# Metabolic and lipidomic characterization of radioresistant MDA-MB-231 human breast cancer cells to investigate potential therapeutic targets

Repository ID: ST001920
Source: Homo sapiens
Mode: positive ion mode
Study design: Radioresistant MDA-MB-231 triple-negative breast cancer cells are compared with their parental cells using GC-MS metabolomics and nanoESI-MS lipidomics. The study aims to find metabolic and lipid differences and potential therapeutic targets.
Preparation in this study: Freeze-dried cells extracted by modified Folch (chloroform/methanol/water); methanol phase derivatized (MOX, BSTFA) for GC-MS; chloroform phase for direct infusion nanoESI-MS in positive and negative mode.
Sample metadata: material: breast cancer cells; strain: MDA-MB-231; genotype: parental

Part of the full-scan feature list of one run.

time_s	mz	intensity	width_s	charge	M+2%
46	624.9	2.5e4	15	-	-
46	809.5	2.4e4	3	-	-
46	626.8	2.4e4	8	-	-
46	811.3	2.1e4	4	1	-
46	639.1	1.8e4	2	-	-
46	614.0	1.7e4	3	-	-
46	733.7	2.2e4	1	-	-
46	590.8	2.1e4	11	-	-
46	791.1	2.1e4	5	-	-
46	770.5	2.1e4	4	-	-
46	895.7	2.0e4	2	1	-
46	564.0	1.9e4	3	-	-
47	823.9	2.4e4	1	1	-
47	782.7	2.3e4	1	-	-
47	563.7	2.1e4	1	-	-
47	776.5	2.1e4	10	-	-
47	591.2	1.9e4	2	-	-
47	814.2	1.9e4	8	-	-
47	632.8	1.8e4	1	-	-
47	704.0	1.7e4	2	-	-
47	593.3	2.8e4	4	-	-
47	734.7	2.7e4	2	-	-
47	833.0	2.5e4	4	-	-
47	775.2	2.1e4	3	-	-
47	808.3	2.0e4	6	-	-
47	810.2	2.0e4	4	-	-
47	642.9	1.8e4	3	-	-
47	594.3	3.4e4	8	-	-
47	816.5	2.5e4	5	-	-
47	508.7	2.4e4	3	1	-
47	1037.8	1.9e4	2	-	-
47	597.0	1.9e4	7	-	-
47	796.3	1.8e4	9	-	-
47	685.2	1.8e4	1	-	-
47	609.2	2.9e4	1	-	-
47	532.2	2.6e4	6	-	-
47	579.2	2.4e4	3	-	-
47	577.8	2.4e4	2	-	-
47	718.3	2.2e4	12	1	-
47	1055.2	1.8e4	5	-	-
47	795.6	2.7e4	4	1	-
47	614.9	2.5e4	5	1	-
47	685.1	1.9e4	5	-	-
47	792.4	1.8e4	5	-	-
47	759.4	2.9e4	8	-	-
47	805.3	2.5e4	2	1	-
47	721.4	2.4e4	7	1	-
47	804.9	2.4e4	1	1	-
47	810.6	2.3e4	4	-	-
47	783.5	2.3e4	4	-	-
47	704.5	2.1e4	3	-	-
47	744.5	1.9e4	5	-	-
47	627.9	1.8e4	6	-	-
47	830.7	1.7e4	2	-	-
47	1015.2	1.7e4	2	-	-
47	639.3	1.7e4	6	-	-
47	809.1	1.7e4	2	-	-
47	778.2	1.6e4	4	-	-
47	895.5	2.5e4	5	-	-
47	798.7	2.3e4	13	-	-
47	814.3	1.9e4	4	-	-
47	1037.2	1.8e4	8	-	-
47	895.0	1.7e4	1	-	-
47	782.6	2.7e4	4	-	-
47	578.3	2.5e4	1	-	-
47	833.8	2.5e4	2	-	-
47	564.1	2.1e4	9	-	-
47	721.1	1.9e4	3	-	-
47	1072.0	1.9e4	4	1	-
47	580.4	1.8e4	3	-	-
47	707.2	1.7e4	4	-	-
48	895.2	2.5e4	5	-	-
48	833.9	1.9e4	5	-	-
48	633.0	1.8e4	4	-	-
48	746.5	3.3e4	8	1	-
48	578.8	3.3e4	6	-	-
48	563.4	3.1e4	3	-	-
48	1014.2	2.5e4	5	-	-
48	522.1	2.0e4	3	-	-
48	1008.7	1.8e4	1	-	-
48	598.9	1.8e4	8	-	-
48	772.9	1.8e4	2	-	-
48	643.0	1.7e4	3	-	-
48	687.2	1.7e4	6	-	-
48	734.5	3.4e4	3	-	-
48	532.1	2.6e4	1	-	-
48	820.5	2.4e4	2	-	-
48	703.6	2.3e4	5	-	-
48	1008.4	2.3e4	7	-	-
48	832.1	2.3e4	8	-	-
48	1035.2	2.2e4	6	-	-
48	504.6	2.1e4	3	-	-
48	631.0	2.0e4	4	-	-
48	614.1	1.8e4	11	-	-
48	680.5	1.7e4	1	-	-
48	733.5	3.3e4	5	-	-
48	815.0	2.7e4	14	-	-
48	773.5	2.2e4	3	-	-
48	628.1	2.1e4	3	-	-
48	684.1	2.0e4	4	-	-
